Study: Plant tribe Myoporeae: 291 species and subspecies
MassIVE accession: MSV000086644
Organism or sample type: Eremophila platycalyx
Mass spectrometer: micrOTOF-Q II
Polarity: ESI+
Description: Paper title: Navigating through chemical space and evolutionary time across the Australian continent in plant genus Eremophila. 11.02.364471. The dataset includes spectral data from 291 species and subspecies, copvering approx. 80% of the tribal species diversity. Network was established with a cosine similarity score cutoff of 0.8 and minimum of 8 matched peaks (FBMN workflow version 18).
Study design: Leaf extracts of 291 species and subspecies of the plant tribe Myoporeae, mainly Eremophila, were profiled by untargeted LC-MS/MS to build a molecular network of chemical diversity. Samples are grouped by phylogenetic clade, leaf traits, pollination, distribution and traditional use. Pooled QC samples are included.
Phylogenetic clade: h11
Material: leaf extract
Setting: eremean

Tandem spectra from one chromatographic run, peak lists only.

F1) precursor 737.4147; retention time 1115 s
737.4180 (100), 303.2307 (73), 399.1792 (48), 313.1753 (47), 331.1904 (37), 285.2221 (18), 245.1159 (18), 435.2015 (16), 400.1777 (14), 314.1740 (13)

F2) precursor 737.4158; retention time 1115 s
303.2322 (100), 313.1789 (88), 331.1910 (59), 399.1785 (53), 285.2169 (20), 400.1852 (18), 304.2361 (17), 245.1157 (17), 435.1914 (16), 332.1955 (14)

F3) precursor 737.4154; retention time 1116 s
737.4232 (100), 303.2303 (91), 313.1776 (59), 399.1768 (47), 331.1936 (34), 304.2319 (26), 400.1808 (16), 719.4229 (14), 332.1901 (14), 245.1164 (13)

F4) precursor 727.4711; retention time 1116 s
303.2297 (100), 304.2345 (23), 285.2206 (19), 425.2500 (7), 267.2080 (5), 123.1173 (4), 159.1217 (4), 286.2253 (4), 179.1429 (4), 241.1999 (4)

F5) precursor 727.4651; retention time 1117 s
303.2318 (100), 304.2346 (25), 285.2191 (18), 267.2093 (10), 321.2348 (8), 257.2263 (6), 425.2582 (6), 286.2166 (5), 147.1155 (5), 305.2398 (5)

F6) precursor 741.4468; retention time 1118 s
303.2287 (100), 301.2122 (37), 304.2334 (19), 319.2226 (15), 440.2397 (15), 335.2269 (13), 285.2182 (13), 317.2109 (10), 267.2077 (10), 332.2114 (10)

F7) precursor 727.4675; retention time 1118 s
303.2298 (100), 304.2340 (17), 285.2184 (15), 267.2099 (10), 425.2663 (6), 81.0677 (5), 268.2144 (5), 135.1167 (4), 161.1295 (4), 227.1772 (4)

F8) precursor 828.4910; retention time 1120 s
303.2307 (100), 405.2296 (59), 301.2167 (53), 304.2349 (18), 406.2275 (17), 285.2198 (11), 302.2142 (9), 511.2508 (9), 255.1997 (9), 285.2841 (6)

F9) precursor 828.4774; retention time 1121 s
303.2316 (100), 405.2276 (57), 301.2127 (51), 406.2365 (18), 302.2122 (18), 285.2188 (14), 304.2313 (13), 511.2568 (12), 283.2040 (10), 407.2443 (8)

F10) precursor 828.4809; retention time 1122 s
303.2333 (100), 405.2263 (94), 301.2144 (81), 406.2299 (24), 285.2212 (16), 302.2165 (14), 304.2390 (13), 267.2116 (10), 283.2053 (9), 493.2440 (9)

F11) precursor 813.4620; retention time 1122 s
303.2304 (100), 304.2326 (25), 285.2163 (15), 267.2074 (9), 511.2569 (6), 137.0918 (4), 175.1463 (4), 286.2251 (4), 493.2389 (4), 259.2045 (4)

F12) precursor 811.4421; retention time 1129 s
303.2299 (100), 304.2355 (16), 285.2177 (13), 267.2081 (11), 388.2230 (7), 387.2207 (6), 287.2018 (5), 287.2557 (5), 205.0929 (4), 255.2117 (4)

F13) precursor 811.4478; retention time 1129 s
303.2305 (100), 304.2379 (21), 285.2325 (16), 387.2141 (14), 257.2730 (7), 267.2050 (7), 707.4634 (7), 388.2688 (6), 465.4498 (6), 511.2541 (6)

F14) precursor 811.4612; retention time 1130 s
303.2308 (100), 285.2177 (22), 304.2338 (22), 387.2242 (10), 708.4632 (5), 709.4964 (5), 286.2403 (4), 81.0676 (4), 513.2687 (4), 133.0963 (4)

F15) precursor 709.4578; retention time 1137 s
303.2304 (100), 389.2343 (73), 304.2312 (35), 285.2177 (25), 321.2331 (25), 371.2174 (16), 673.4588 (14), 390.2372 (10), 674.4730 (10), 322.2447 (9)

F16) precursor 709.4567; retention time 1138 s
303.2303 (100), 389.2313 (59), 390.2328 (24), 321.2404 (23), 304.2349 (22), 285.2226 (21), 353.2158 (15), 371.2170 (13), 267.2133 (12), 673.4521 (9)

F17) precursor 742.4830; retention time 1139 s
303.2318 (100), 301.2158 (60), 255.2092 (38), 319.2253 (37), 407.2471 (30), 707.4453 (20), 302.2223 (20), 304.2368 (18), 283.1998 (16), 285.2260 (13)

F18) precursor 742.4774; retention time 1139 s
303.2276 (100), 301.2125 (64), 255.2067 (51), 319.2248 (48), 407.2449 (46), 267.2150 (23), 256.2105 (18), 304.2313 (18), 302.2203 (14), 320.2299 (13)

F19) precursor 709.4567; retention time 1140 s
303.2305 (100), 389.2335 (75), 321.2411 (24), 390.2326 (21), 304.2327 (19), 371.2156 (17), 285.2181 (15), 267.2099 (13), 673.4375 (10), 407.2359 (10)

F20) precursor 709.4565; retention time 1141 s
303.2332 (100), 389.2316 (84), 321.2403 (27), 285.2200 (22), 304.2358 (19), 390.2367 (16), 371.2216 (14), 267.2064 (13), 353.2110 (13), 673.4335 (12)

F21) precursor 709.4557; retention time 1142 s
303.2309 (100), 389.2301 (82), 390.2301 (24), 371.2206 (22), 321.2355 (22), 304.2357 (22), 285.2191 (21), 267.2082 (18), 673.4429 (13), 353.2105 (13)

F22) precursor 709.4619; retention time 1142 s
303.2300 (100), 389.2298 (82), 285.2189 (28), 390.2356 (21), 304.2303 (21), 321.2404 (19), 673.4454 (12), 267.2108 (12), 371.2240 (10), 353.2048 (9)

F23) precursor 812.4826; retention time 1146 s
303.2300 (100), 304.2304 (32), 285.2209 (17), 493.2774 (17), 475.3059 (15), 371.2161 (11), 243.2120 (8), 127.1317 (6), 304.2977 (6), 321.3478 (6)

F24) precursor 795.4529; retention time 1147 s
303.2313 (100), 304.2345 (22), 285.2230 (14), 371.2242 (10), 267.2128 (9), 372.2201 (8), 107.0803 (7), 673.4619 (6), 475.2468 (6), 109.0608 (6)

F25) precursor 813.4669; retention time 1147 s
303.2302 (100), 304.2340 (28), 285.2171 (13), 475.2271 (12), 371.2208 (11), 673.4403 (8), 321.2461 (7), 493.2430 (7), 267.2126 (7), 259.2103 (7)

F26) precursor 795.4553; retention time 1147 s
303.2303 (100), 371.2212 (20), 304.2329 (18), 285.2196 (14), 321.2414 (7), 475.2303 (7), 267.2134 (6), 673.4297 (5), 353.2083 (4), 322.2421 (3)

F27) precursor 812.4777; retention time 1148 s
303.2296 (100), 304.2316 (23), 371.2162 (17), 475.2282 (9), 795.4610 (7), 285.2217 (7), 493.2374 (7), 267.2077 (6), 673.4558 (5), 476.2293 (4)

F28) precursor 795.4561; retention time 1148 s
303.2298 (100), 304.2357 (22), 371.2212 (22), 285.2191 (13), 267.2124 (7), 372.2192 (6), 353.2097 (6), 475.2302 (6), 673.4396 (6), 321.2390 (5)

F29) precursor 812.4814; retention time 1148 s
303.2310 (100), 304.2351 (26), 371.2203 (18), 475.2306 (12), 493.2420 (8), 321.2383 (7), 285.2197 (6), 476.2332 (6), 267.2085 (6), 673.4420 (5)

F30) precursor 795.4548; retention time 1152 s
303.2300 (100), 371.2197 (21), 304.2333 (17), 285.2199 (14), 267.2092 (7), 321.2388 (6), 475.2310 (5), 372.2232 (5), 673.4463 (5), 353.2106 (4)

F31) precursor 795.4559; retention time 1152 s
303.2310 (100), 304.2351 (21), 371.2209 (19), 285.2200 (13), 267.2083 (7), 475.2301 (6), 321.2474 (6), 673.4424 (5), 372.2272 (4), 286.2242 (4)

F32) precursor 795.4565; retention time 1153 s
303.2306 (100), 371.2201 (21), 304.2338 (20), 285.2196 (14), 267.2088 (6), 475.2313 (6), 321.2401 (6), 372.2227 (5), 353.2118 (4), 673.4387 (4)

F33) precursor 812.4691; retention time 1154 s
303.2324 (100), 304.2332 (27), 371.2185 (15), 475.2275 (13), 493.2363 (9), 285.2252 (9), 673.4434 (8), 372.2169 (6), 267.2086 (6), 795.4771 (6)

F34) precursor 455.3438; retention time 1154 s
203.1798 (100), 191.1795 (46), 221.1826 (24), 235.1717 (23), 249.1816 (23), 189.1644 (23), 109.0981 (20), 437.3378 (20), 119.0860 (17), 123.1173 (17)

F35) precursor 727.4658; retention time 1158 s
303.2307 (100), 287.2360 (33), 304.2334 (30), 267.2085 (24), 285.2188 (21), 301.2132 (18), 269.2211 (14), 709.4631 (12), 288.2453 (10), 691.4431 (9)

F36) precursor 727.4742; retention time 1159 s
303.2311 (100), 287.2329 (31), 304.2345 (25), 285.2141 (20), 267.2084 (14), 301.2148 (12), 321.2492 (11), 305.2160 (11), 286.2410 (9), 147.1176 (8)

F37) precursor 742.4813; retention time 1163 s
319.2272 (100), 303.2317 (60), 320.2311 (30), 301.2209 (26), 304.2424 (12), 267.2123 (9), 189.1828 (7), 302.2256 (7), 81.0724 (6), 177.1216 (6)

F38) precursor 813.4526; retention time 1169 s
303.2299 (100), 304.2350 (26), 285.2232 (17), 407.2429 (10), 81.0712 (7), 408.2527 (7), 268.2741 (6), 405.2408 (6), 123.1129 (5), 225.1555 (5)

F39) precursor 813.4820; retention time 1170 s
303.2303 (100), 304.2357 (30), 285.2222 (15), 267.2071 (13), 408.2442 (10), 133.1012 (9), 268.2296 (9), 407.2446 (8), 123.1144 (8), 305.2545 (8)

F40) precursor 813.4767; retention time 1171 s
303.2284 (100), 304.2352 (17), 407.2514 (11), 285.2189 (11), 267.2122 (8), 135.1212 (7), 304.2846 (7), 286.2170 (6), 511.2758 (5), 391.2446 (5)

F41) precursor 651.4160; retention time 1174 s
331.1906 (100), 332.1944 (21), 313.1774 (20), 321.2510 (16), 245.1225 (14), 633.4417 (14), 319.2318 (12), 285.2197 (11), 333.2062 (10), 123.1151 (9)

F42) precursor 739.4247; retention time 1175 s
303.2336 (100), 331.1877 (78), 333.2041 (51), 332.1923 (36), 635.4164 (34), 301.2164 (30), 315.1935 (27), 636.4426 (21), 316.2004 (18), 635.4974 (18)

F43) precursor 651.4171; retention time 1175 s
331.1892 (100), 332.1933 (27), 303.2333 (19), 321.2481 (14), 245.1136 (9), 634.4154 (8), 313.1800 (8), 304.2308 (6), 633.4263 (6), 633.3678 (5)

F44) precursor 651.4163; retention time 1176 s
331.1880 (100), 332.1906 (23), 303.2283 (19), 321.2412 (15), 633.4080 (11), 313.1786 (8), 245.1204 (6), 333.2191 (5), 651.4201 (5), 322.2440 (5)

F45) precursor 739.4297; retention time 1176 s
303.2299 (100), 331.1878 (88), 333.2048 (44), 635.4240 (40), 332.1946 (23), 301.2112 (18), 315.1925 (17), 636.4219 (16), 304.2360 (16), 285.2214 (15)

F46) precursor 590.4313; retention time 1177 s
253.1779 (100), 303.2390 (24), 254.1793 (13), 235.1704 (12), 321.2383 (11), 217.1513 (9), 113.0615 (7), 285.2061 (6), 131.0887 (5), 209.1539 (5)

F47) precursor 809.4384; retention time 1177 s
303.2316 (100), 304.2348 (20), 267.2128 (17), 285.2197 (12), 301.2170 (10), 407.2483 (9), 81.0681 (6), 123.1088 (5), 245.1316 (5), 257.2224 (5)

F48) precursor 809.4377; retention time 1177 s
303.2304 (100), 304.2316 (25), 285.2227 (12), 301.2128 (11), 205.1536 (6), 267.2131 (5), 227.2064 (5), 321.2377 (5), 159.1225 (5), 227.1721 (5)

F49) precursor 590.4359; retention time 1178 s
253.1796 (100), 235.1656 (15), 303.2334 (14), 254.1873 (13), 321.2386 (10), 113.0581 (7), 129.0885 (5), 285.2168 (5), 123.1158 (4), 304.2320 (4)

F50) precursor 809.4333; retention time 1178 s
303.2290 (100), 304.2325 (19), 285.2194 (11), 81.0699 (7), 507.2401 (5), 135.1118 (4), 137.0984 (4), 269.2106 (4), 241.1870 (3), 286.2274 (3)

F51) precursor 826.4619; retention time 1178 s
303.2297 (100), 304.2271 (17), 809.4532 (13), 285.2237 (10), 507.2154 (9), 385.1902 (6), 303.3119 (6), 810.4387 (6), 405.2383 (4), 286.2195 (4)

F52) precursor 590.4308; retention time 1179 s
253.1776 (100), 303.2308 (18), 321.2387 (14), 304.2237 (10), 254.1863 (10), 235.1699 (9), 113.0585 (9), 135.1175 (5), 267.2028 (5), 123.1141 (5)

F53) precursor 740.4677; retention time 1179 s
303.2314 (100), 304.2358 (31), 331.1906 (21), 333.2074 (19), 301.2147 (15), 705.4300 (13), 332.1945 (11), 285.2164 (10), 317.2054 (8), 635.4214 (7)

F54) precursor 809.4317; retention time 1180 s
303.2307 (100), 304.2338 (21), 285.2198 (14), 267.2138 (5), 286.2221 (5), 403.2102 (5), 241.1914 (4), 305.2421 (4), 507.2137 (3), 205.1558 (3)

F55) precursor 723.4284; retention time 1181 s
303.2290 (100), 301.2184 (20), 81.0699 (20), 285.2268 (18), 286.2229 (12), 304.2383 (12), 267.2112 (11), 125.0938 (9), 185.1237 (9), 227.1816 (9)

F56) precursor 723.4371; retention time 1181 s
303.2338 (100), 304.2314 (27), 317.2035 (17), 301.2143 (17), 285.2178 (15), 267.2101 (12), 161.1293 (10), 175.1556 (8), 286.2237 (8), 127.1121 (7)

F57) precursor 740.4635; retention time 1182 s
303.2297 (100), 304.2364 (29), 301.2150 (23), 317.2164 (23), 332.1902 (18), 331.1912 (14), 285.2124 (14), 149.1350 (9), 403.1968 (8), 318.2095 (8)

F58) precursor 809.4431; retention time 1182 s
303.2299 (100), 304.2366 (15), 285.2203 (15), 267.2078 (5), 403.2104 (3), 305.2385 (3), 151.1078 (3), 507.2269 (3), 105.0760 (3), 227.1723 (3)

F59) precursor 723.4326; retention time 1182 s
303.2317 (100), 304.2342 (26), 267.2055 (16), 301.2243 (15), 317.2066 (15), 285.2175 (13), 286.2243 (8), 299.1981 (7), 405.2205 (7), 179.1523 (6)

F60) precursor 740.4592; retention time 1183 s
303.2320 (100), 317.2108 (49), 304.2344 (22), 285.2237 (16), 301.2141 (14), 332.1906 (14), 331.1833 (12), 318.2113 (10), 315.2013 (9), 421.2822 (9)
